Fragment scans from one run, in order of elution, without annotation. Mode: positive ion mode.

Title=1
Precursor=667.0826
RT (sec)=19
Mass,intensity
225.110,35
227.923,31
318.797,37
331.959,54
400.154,32
455.985,57
477.005,38
477.997,60
494.327,34
540.010,140
580.042,41
622.028,999
623.026,328
624.022,60
END

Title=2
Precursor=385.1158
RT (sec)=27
Mass,intensity
81.912,130
132.061,121
160.094,135
168.975,105
215.013,109
223.005,262
224.026,999
225.032,135
225.946,112
226.024,455
227.025,277
240.009,118
331.222,139
343.087,109
END

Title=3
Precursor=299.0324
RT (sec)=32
Mass,intensity
69.924,29
85.999,32
110.972,31
159.150,31
180.984,40
182.983,29
195.029,29
198.994,999
199.999,116
200.991,484
208.989,611
209.993,67
210.986,304
299.033,173
END

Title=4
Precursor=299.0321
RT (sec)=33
Mass,intensity
169.853,31
180.983,80
182.015,32
182.976,63
189.966,34
198.993,999
199.999,139
200.992,267
201.995,31
208.989,671
209.992,45
210.986,234
211.992,86
225.015,29
END

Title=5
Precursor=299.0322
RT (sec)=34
Mass,intensity
86.117,47
126.096,45
133.106,62
135.029,61
182.989,44
194.998,45
198.994,999
200.000,103
200.996,315
208.989,756
209.993,72
210.990,207
253.015,51
271.104,49
END

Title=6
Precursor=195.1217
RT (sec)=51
Mass,intensity
45.994,63
58.954,59
67.089,62
77.886,44
104.049,117
105.043,76
109.072,49
131.060,999
132.064,281
148.111,59
149.115,74
177.102,104
191.961,42
193.097,66
END

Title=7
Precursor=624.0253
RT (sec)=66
Mass,intensity
393.970,23
455.984,30
475.993,24
477.988,44
540.006,120
558.015,32
622.029,999
624.032,25
END

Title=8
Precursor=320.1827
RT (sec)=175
Mass,intensity
197.092,105
211.101,132
235.095,99
248.109,237
255.149,138
258.920,95
274.139,235
275.140,160
289.211,108
290.155,97
291.163,999
292.165,292
303.166,193
304.160,130
END

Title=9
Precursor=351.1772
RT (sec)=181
Mass,intensity
172.083,141
215.123,139
217.133,201
266.169,115
287.219,101
303.159,103
320.163,151
321.185,109
323.065,109
323.186,296
333.175,210
349.222,125
349.248,105
351.180,999
END

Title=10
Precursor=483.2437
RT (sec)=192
Mass,intensity
114.090,106
129.895,120
185.105,111
202.115,111
213.096,113
225.146,125
232.094,106
255.148,595
256.153,231
264.944,135
273.160,999
274.161,267
337.885,123
372.952,128
END

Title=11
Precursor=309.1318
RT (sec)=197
Mass,intensity
213.131,70
215.267,76
221.087,194
235.100,230
236.107,999
237.114,298
238.113,107
248.106,355
255.156,96
262.118,80
263.130,87
265.129,79
291.123,160
294.113,154
END

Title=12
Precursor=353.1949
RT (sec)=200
Mass,intensity
80.003,91
125.098,95
143.113,207
198.134,122
211.099,999
212.102,128
212.131,89
233.125,97
234.113,100
236.094,175
259.122,122
266.192,112
267.082,110
353.198,110
END

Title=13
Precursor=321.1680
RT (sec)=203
Mass,intensity
157.082,243
180.896,234
182.832,234
185.109,522
187.099,270
187.124,999
200.118,773
201.096,380
234.091,332
248.115,327
277.087,278
291.165,261
293.173,778
303.167,703
END

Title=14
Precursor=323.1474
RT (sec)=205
Mass,intensity
211.100,123
221.086,121
222.090,57
234.092,201
235.098,336
236.109,999
237.111,219
247.100,71
250.123,106
251.126,81
263.126,104
290.121,100
294.109,139
323.152,471
END

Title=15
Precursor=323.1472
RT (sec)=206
Mass,intensity
173.076,154
177.044,164
234.096,190
235.100,435
235.122,230
236.109,999
237.106,180
249.124,157
250.117,266
277.135,149
294.109,566
305.141,288
308.126,202
323.147,569
END

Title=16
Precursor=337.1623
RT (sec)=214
Mass,intensity
185.081,96
212.105,107
218.168,98
222.080,96
235.097,249
236.107,999
237.109,345
239.059,103
247.103,168
250.121,100
319.170,111
322.143,253
322.178,135
337.166,774
END

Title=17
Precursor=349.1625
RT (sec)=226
Mass,intensity
94.071,121
131.063,149
133.073,137
159.090,151
211.105,158
221.085,147
235.102,277
236.107,878
236.150,205
237.108,338
250.120,144
303.163,999
334.189,121
336.157,186
END

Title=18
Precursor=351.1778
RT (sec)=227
Mass,intensity
165.013,88
210.097,80
221.087,91
222.101,83
235.097,269
236.108,999
237.112,243
263.142,137
274.118,91
303.161,252
305.178,88
309.098,82
349.167,188
351.182,308
END

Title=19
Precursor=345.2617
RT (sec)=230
Mass,intensity
132.066,89
145.078,92
268.162,81
271.219,129
299.212,999
300.213,339
303.175,97
311.214,232
316.239,488
317.246,89
318.219,127
328.186,87
328.236,98
345.263,437
END

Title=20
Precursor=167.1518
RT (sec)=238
Mass,intensity
95.059,194
126.874,68
137.028,96
141.037,87
167.154,999
END

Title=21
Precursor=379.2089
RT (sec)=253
Mass,intensity
84.885,104
118.995,128
199.116,115
222.107,106
235.102,245
236.108,999
237.103,181
247.101,154
298.960,117
305.289,141
359.147,108
361.209,161
364.194,115
379.212,638
END

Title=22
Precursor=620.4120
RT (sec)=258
Mass,intensity
289.946,201
291.945,117
329.968,144
331.956,236
351.961,115
393.971,338
413.976,201
415.974,125
455.987,311
475.992,216
477.989,646
540.005,999
541.009,185
558.016,384
END

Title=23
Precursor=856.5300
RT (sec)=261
Mass,intensity
117.096,50
161.107,49
219.175,999
220.181,204
221.142,50
240.920,42
279.182,46
344.985,42
569.261,43
614.357,46
622.032,147
631.509,52
664.823,46
679.759,45
END

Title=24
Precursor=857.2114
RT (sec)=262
Mass,intensity
129.095,107
175.094,105
219.174,999
220.178,203
426.050,95
472.007,97
622.029,366
623.030,138
629.826,103
644.048,95
659.271,113
716.881,109
735.863,113
760.754,95
END

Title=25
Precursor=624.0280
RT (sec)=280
Mass,intensity
331.955,21
393.971,41
413.975,30
415.973,42
455.989,30
475.996,40
477.990,75
540.007,151
541.010,22
558.015,49
622.029,999
END

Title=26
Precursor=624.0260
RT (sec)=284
Mass,intensity
331.958,21
393.973,41
415.979,29
455.986,23
475.992,40
477.988,53
540.006,105
558.019,48
622.030,999
END

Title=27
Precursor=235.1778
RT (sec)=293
Mass,intensity
86.095,884
89.932,622
98.978,835
115.048,688
122.106,786
145.071,540
145.102,737
149.062,835
192.061,557
207.084,720
208.096,999
209.078,754
233.201,426
END

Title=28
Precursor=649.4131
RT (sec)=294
Mass,intensity
103.072,102
131.086,74
140.094,104
144.923,63
147.098,171
162.101,63
177.108,74
377.699,61
457.977,62
467.877,65
540.003,153
558.049,77
622.028,999
623.030,138
END

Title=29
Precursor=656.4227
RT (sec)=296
Mass,intensity
133.086,88
213.105,85
325.221,86
331.966,96
338.972,86
413.980,90
475.998,167
522.851,90
540.005,94
622.031,999
623.030,534
623.157,138
624.020,99
640.703,107
END

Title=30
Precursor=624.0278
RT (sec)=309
Mass,intensity
351.964,22
393.971,40
413.978,21
415.972,26
455.984,24
475.994,40
477.988,60
540.006,153
541.005,27
558.017,37
622.029,999
624.034,41
END

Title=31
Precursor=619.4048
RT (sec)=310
Mass,intensity
291.942,115
331.951,138
333.951,79
351.967,122
393.969,176
413.978,116
415.976,128
455.993,216
475.995,267
477.990,353
540.008,999
541.007,86
558.012,286
559.006,121
END

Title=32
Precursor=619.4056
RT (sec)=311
Mass,intensity
269.940,131
331.954,195
351.959,115
352.953,88
393.970,238
413.975,206
415.972,114
455.981,321
457.976,106
475.992,282
477.989,375
540.005,999
541.013,198
558.014,404
END

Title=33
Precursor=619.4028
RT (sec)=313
Mass,intensity
269.939,115
331.957,170
351.962,99
393.968,303
395.971,122
413.978,120
415.974,279
455.989,129
457.980,96
475.990,189
477.993,695
540.007,999
541.014,101
558.013,334
END

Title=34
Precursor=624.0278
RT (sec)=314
Mass,intensity
331.955,24
393.971,53
415.971,22
455.987,35
475.992,32
477.987,76
540.004,123
558.017,47
622.029,999
624.036,35
END

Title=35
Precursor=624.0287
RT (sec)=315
Mass,intensity
331.953,20
393.971,38
415.973,21
455.989,33
475.995,34
477.989,51
540.006,127
541.007,28
558.018,38
622.029,999
624.029,31
END

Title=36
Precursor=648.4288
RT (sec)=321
Mass,intensity
133.084,120
140.102,113
147.109,122
173.118,115
177.117,115
205.154,131
268.182,131
337.977,118
369.248,118
389.083,175
445.812,118
471.895,127
540.003,115
622.025,999
END

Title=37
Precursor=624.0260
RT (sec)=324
Mass,intensity
393.974,33
415.973,21
455.987,27
475.991,36
477.990,53
540.005,123
541.017,28
558.018,35
622.029,999
END

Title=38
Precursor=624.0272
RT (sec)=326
Mass,intensity
351.959,20
393.966,57
413.977,35
455.986,35
477.986,70
540.005,120
541.008,27
558.016,43
622.028,999
624.027,24
END

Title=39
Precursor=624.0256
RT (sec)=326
Mass,intensity
289.939,23
329.958,21
351.958,26
393.970,46
413.976,46
455.985,29
475.992,30
477.989,56
540.005,119
541.011,22
558.014,50
622.029,999
624.033,22
END

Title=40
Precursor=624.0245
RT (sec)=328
Mass,intensity
393.970,31
413.973,21
475.992,23
477.989,29
540.005,102
541.008,29
558.018,34
622.029,999
624.034,28
END

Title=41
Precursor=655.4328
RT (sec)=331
Mass,intensity
126.964,78
129.991,70
133.086,77
184.120,70
289.022,74
290.918,68
406.960,81
449.738,72
478.013,118
559.014,71
561.220,71
622.028,999
623.029,129
624.023,102
END

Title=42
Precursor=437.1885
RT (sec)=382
Mass,intensity
104.992,68
107.084,70
119.084,73
120.095,77
179.103,74
207.941,60
216.954,81
259.125,74
292.899,67
293.205,60
303.120,77
331.914,62
353.669,62
437.193,999
END

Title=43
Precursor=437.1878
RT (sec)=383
Mass,intensity
61.931,60
115.067,43
117.077,46
119.084,197
121.104,57
129.052,54
135.083,81
136.087,43
149.072,43
157.102,52
221.160,47
259.093,50
303.127,61
437.193,999
END

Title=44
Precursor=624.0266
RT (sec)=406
Mass,intensity
351.963,21
353.955,27
373.970,30
393.972,38
413.978,67
415.970,23
455.988,39
475.991,51
477.987,81
540.007,170
541.005,34
558.013,56
622.028,999
END

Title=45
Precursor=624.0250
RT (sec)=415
Mass,intensity
290.933,36
331.958,23
351.963,31
373.962,26
393.970,43
413.978,31
415.973,36
455.986,46
475.995,50
477.992,63
540.007,187
541.010,36
558.015,61
622.029,999
END

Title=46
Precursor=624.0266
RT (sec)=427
Mass,intensity
331.955,42
373.970,24
393.969,42
411.983,22
413.978,69
415.972,23
455.989,50
475.991,60
477.990,105
540.009,182
541.011,27
558.018,53
622.029,999
624.035,23
END

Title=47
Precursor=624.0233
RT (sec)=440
Mass,intensity
331.951,23
351.963,33
393.973,27
413.974,21
415.972,24
416.966,24
455.992,42
475.994,27
477.993,73
540.009,125
541.006,22
558.015,46
622.028,999
622.111,24
END

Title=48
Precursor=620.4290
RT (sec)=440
Mass,intensity
269.936,175
289.946,113
329.965,146
351.960,193
373.962,102
393.972,168
413.978,167
415.971,118
455.991,207
475.993,208
477.986,317
540.004,999
541.004,132
558.018,564
END

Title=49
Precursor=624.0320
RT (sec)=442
Mass,intensity
168.005,28
289.945,26
331.955,34
393.976,31
415.973,38
455.983,49
475.993,57
477.993,70
478.996,30
540.004,150
541.001,50
558.012,76
622.029,999
624.029,29
END

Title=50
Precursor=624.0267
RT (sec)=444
Mass,intensity
289.943,28
333.952,23
351.964,24
393.971,40
395.966,27
415.972,20
455.987,28
475.995,27
477.991,51
540.005,119
541.007,29
558.012,58
622.029,999
624.035,32
END

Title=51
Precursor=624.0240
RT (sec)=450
Mass,intensity
270.002,21
351.959,28
393.970,54
413.980,32
455.989,40
475.997,46
477.992,45
540.007,172
541.005,29
558.012,50
622.028,999
624.029,21
END

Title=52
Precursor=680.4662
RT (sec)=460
Mass,intensity
186.996,147
286.950,160
439.208,448
495.264,589
495.324,299
496.276,695
506.866,152
551.325,999
552.332,473
607.392,659
608.386,581
650.221,155
663.458,814
664.454,354
END

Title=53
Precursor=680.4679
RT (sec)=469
Mass,intensity
105.993,110
187.002,120
439.205,161
440.209,132
477.323,110
495.265,665
495.323,167
496.273,224
551.327,706
552.331,480
607.388,999
608.396,258
663.452,441
664.460,332
END

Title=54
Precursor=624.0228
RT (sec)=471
Mass,intensity
175.036,27
331.956,29
353.957,28
393.971,53
415.970,53
455.991,46
457.983,31
475.996,55
477.991,51
540.006,129
541.010,50
558.018,42
622.029,999
624.031,40
END

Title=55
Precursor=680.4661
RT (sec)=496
Mass,intensity
269.002,66
383.148,70
439.205,256
440.209,99
495.264,999
496.270,363
497.277,117
551.330,912
552.329,297
607.390,603
608.396,246
608.467,67
663.455,369
664.456,206
END

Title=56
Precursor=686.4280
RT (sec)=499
Mass,intensity
128.955,468
204.984,260
228.983,687
247.004,294
254.992,577
290.956,271
294.001,381
393.915,300
402.877,335
526.902,266
567.830,271
609.385,358
684.310,266
686.437,999
END

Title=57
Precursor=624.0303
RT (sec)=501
Mass,intensity
172.978,29
290.939,30
331.951,44
353.955,48
393.974,78
415.968,46
416.960,29
455.983,49
475.998,66
477.988,65
540.011,120
558.014,54
622.030,999
624.025,45
END

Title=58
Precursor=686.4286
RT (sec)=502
Mass,intensity
104.992,775
130.005,775
172.995,775
186.994,686
228.984,849
244.946,671
255.229,671
262.913,894
267.882,715
280.959,730
288.184,999
317.036,879
349.067,715
666.452,954
END

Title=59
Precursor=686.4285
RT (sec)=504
Mass,intensity
148.122,604
184.900,558
224.884,592
254.980,999
269.003,732
291.883,558
304.975,685
312.970,546
359.023,569
369.903,534
491.953,511
497.278,534
552.333,569
672.404,534
END

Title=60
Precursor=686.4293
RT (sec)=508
Mass,intensity
129.987,236
131.073,223
226.902,303
228.985,223
246.945,227
264.881,232
302.866,227
304.165,236
308.886,236
416.884,250
462.911,290
553.330,325
634.377,250
686.435,999
END

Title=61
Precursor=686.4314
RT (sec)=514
Mass,intensity
133.086,177
158.098,214
182.924,177
186.996,344
211.997,177
254.988,180
268.995,264
342.875,180
362.869,187
458.467,177
496.275,311
497.270,234
606.346,227
686.440,999
END

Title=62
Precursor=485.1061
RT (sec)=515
Mass,intensity
105.001,674
187.001,565
207.035,558
224.064,961
225.054,844
226.043,588
227.039,999
281.049,519
282.052,473
283.050,790
283.272,604
284.049,767
302.065,635
357.070,697
END

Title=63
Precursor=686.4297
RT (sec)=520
Mass,intensity
128.957,422
129.987,431
172.977,513
187.003,587
254.983,440
304.965,669
322.941,577
329.084,440
348.897,422
439.079,467
441.207,422
512.402,476
553.329,999
607.395,431
END

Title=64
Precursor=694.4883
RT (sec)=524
Mass,intensity
187.001,128
228.989,266
269.001,133
282.952,212
324.297,158
378.315,189
495.265,547
496.266,186
551.333,424
552.332,235
607.387,999
608.382,138
663.446,158
664.456,210
END

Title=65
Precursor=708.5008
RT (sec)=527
Mass,intensity
228.986,260
269.000,190
383.149,156
439.205,414
495.266,803
496.267,311
551.329,946
552.331,294
553.333,152
607.390,999
608.390,243
609.388,177
663.451,859
664.454,484
END

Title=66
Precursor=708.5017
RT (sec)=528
Mass,intensity
186.996,113
214.979,145
269.001,178
439.209,118
495.267,684
496.271,306
551.328,999
552.334,555
607.388,775
608.395,481
609.397,132
663.455,528
664.457,251
665.457,124
END

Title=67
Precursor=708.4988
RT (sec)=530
Mass,intensity
228.985,122
268.999,136
383.144,151
439.199,259
495.267,999
496.270,315
551.325,940
552.332,343
607.391,690
608.389,354
609.399,107
663.453,631
664.450,322
665.458,139
END

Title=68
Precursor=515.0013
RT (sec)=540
Mass,intensity
104.990,331
105.997,127
128.973,100
133.086,107
164.939,98
170.195,114
184.892,184
184.990,127
186.890,129
186.997,999
205.149,118
211.989,102
268.998,375
415.872,120
END

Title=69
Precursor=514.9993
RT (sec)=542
Mass,intensity
104.991,274
130.034,96
144.995,108
161.138,123
184.891,113
184.981,164
186.879,125
186.997,999
187.999,123
226.868,102
266.889,249
268.999,487
280.970,108
325.203,113
END

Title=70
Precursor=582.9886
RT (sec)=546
Mass,intensity
89.891,219
104.992,585
149.033,238
184.889,319
186.994,999
227.204,281
254.987,338
266.891,414
268.994,271
270.012,228
282.284,514
377.371,228
408.943,252
499.244,233
END

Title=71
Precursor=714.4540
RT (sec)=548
Mass,intensity
159.076,299
160.081,190
186.992,278
219.173,196
268.999,158
307.133,999
308.883,169
325.147,154
363.193,184
473.192,495
474.200,433
475.209,149
497.261,143
530.253,154
END

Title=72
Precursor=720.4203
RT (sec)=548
Mass,intensity
104.989,77
186.999,82
228.985,154
244.952,148
308.884,80
329.731,85
333.968,80
335.202,85
337.357,77
338.904,83
402.922,82
441.228,80
718.020,86
720.424,999
END

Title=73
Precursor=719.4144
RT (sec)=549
Mass,intensity
103.070,451
104.992,515
121.061,435
187.000,564
228.198,443
228.987,999
253.990,572
293.991,435
309.970,451
392.987,556
399.377,435
441.242,572
473.195,532
491.279,443
END

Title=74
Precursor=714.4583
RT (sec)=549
Mass,intensity
141.067,205
159.076,677
160.090,180
163.113,213
307.129,677
308.134,177
325.142,360
326.148,190
364.200,172
455.174,205
473.194,999
474.197,429
498.284,180
529.253,429
END

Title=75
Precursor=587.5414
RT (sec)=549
Mass,intensity
104.991,789
133.084,661
182.833,806
204.210,999
256.954,774
282.292,709
310.985,693
326.906,870
327.337,951
345.007,774
366.785,725
455.230,758
530.890,822
544.618,677
END

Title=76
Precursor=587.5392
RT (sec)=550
Mass,intensity
135.078,760
159.080,647
186.995,999
228.985,957
252.874,633
262.991,662
269.000,689
279.984,633
334.856,689
344.878,647
364.891,675
366.850,732
400.176,830
408.806,633
END

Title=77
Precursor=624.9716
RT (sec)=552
Mass,intensity
129.984,118
184.893,114
186.995,160
204.944,123
207.956,118
210.118,110
228.986,506
326.902,112
331.957,175
404.920,120
540.014,243
547.322,120
622.027,999
623.036,412
END

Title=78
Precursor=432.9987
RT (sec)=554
Mass,intensity
104.993,773
105.023,123
170.154,128
184.888,362
186.909,159
186.996,999
266.890,134
269.003,139
291.885,144
360.313,126
406.173,139
406.357,128
430.215,126
431.159,126
END

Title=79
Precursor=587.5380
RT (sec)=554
Mass,intensity
104.992,999
107.970,441
153.061,392
184.879,451
186.997,842
214.965,431
251.147,500
262.978,539
301.200,382
309.872,392
343.141,460
376.919,480
404.439,441
585.524,627
END

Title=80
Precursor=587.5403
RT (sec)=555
Mass,intensity
97.063,69
104.993,61
133.089,104
186.994,62
199.116,66
254.987,68
256.982,59
284.819,61
286.964,62
291.238,68
355.794,80
584.512,64
585.536,78
587.548,999
END

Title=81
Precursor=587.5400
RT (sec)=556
Mass,intensity
140.151,71
147.085,71
184.886,72
186.993,134
199.133,69
228.991,68
292.964,77
293.994,72
299.187,65
323.162,72
388.123,69
418.923,68
420.862,74
587.548,999
END

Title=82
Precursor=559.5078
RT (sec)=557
Mass,intensity
129.991,110
161.022,117
175.099,139
177.115,119
221.148,119
228.988,272
246.951,110
266.890,249
284.044,108
292.960,225
348.918,123
448.954,108
495.027,110
559.508,999
END

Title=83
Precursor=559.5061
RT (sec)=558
Mass,intensity
223.064,361
224.068,308
225.060,350
228.986,258
266.886,308
268.995,570
281.051,494
283.053,752
287.009,365
288.001,277
297.086,308
356.064,471
357.069,999
359.064,403
END

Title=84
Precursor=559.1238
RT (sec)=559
Mass,intensity
208.038,294
223.066,999
224.065,515
225.061,820
269.000,260
283.053,523
286.016,247
287.006,426
301.062,556
355.070,387
356.077,616
357.070,357
358.073,482
359.067,275
END

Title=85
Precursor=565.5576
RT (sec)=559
Mass,intensity
104.994,160
147.066,105
186.998,185
281.297,199
282.279,999
283.286,217
292.893,103
299.307,305
300.313,114
309.328,185
310.313,873
311.313,171
327.342,159
563.119,119
END

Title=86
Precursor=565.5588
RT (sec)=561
Mass,intensity
129.989,142
186.997,125
227.198,128
268.997,142
282.283,942
283.284,170
299.303,185
309.332,346
310.311,999
311.290,140
311.316,178
327.336,270
328.280,125
527.889,123
END

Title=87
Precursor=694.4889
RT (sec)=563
Mass,intensity
184.893,190
228.993,228
268.998,172
440.203,182
495.267,671
496.264,187
551.327,999
552.331,320
552.379,159
607.388,686
608.394,261
663.449,271
664.456,420
665.479,187
END

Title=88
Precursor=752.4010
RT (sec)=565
Mass,intensity
129.991,86
146.910,78
186.998,89
227.196,174
228.986,119
266.895,81
268.997,106
685.437,93
693.345,91
709.380,999
710.380,220
711.376,552
712.385,293
713.404,96
END

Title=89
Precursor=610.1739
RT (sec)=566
Mass,intensity
147.066,236
221.086,570
281.300,492
282.279,658
299.064,490
299.306,475
309.325,490
310.311,999
327.340,285
355.067,346
356.068,397
415.039,253
418.992,258
565.562,278
END

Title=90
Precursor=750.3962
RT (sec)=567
Mass,intensity
173.001,100
186.998,100
227.211,171
397.853,111
428.806,109
491.076,102
539.978,107
597.560,102
693.359,184
709.380,999
710.378,798
711.379,653
712.375,243
713.372,119
END

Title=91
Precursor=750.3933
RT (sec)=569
Mass,intensity
175.042,97
228.988,99
293.996,100
326.352,99
348.899,93
393.983,99
461.120,104
503.823,114
685.438,95
709.380,999
710.383,699
711.387,559
712.394,363
715.883,97
END

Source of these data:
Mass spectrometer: impact
Material: sea surface water
Extract: C18 solid-phase filter
Method: injection 20 uL
Project: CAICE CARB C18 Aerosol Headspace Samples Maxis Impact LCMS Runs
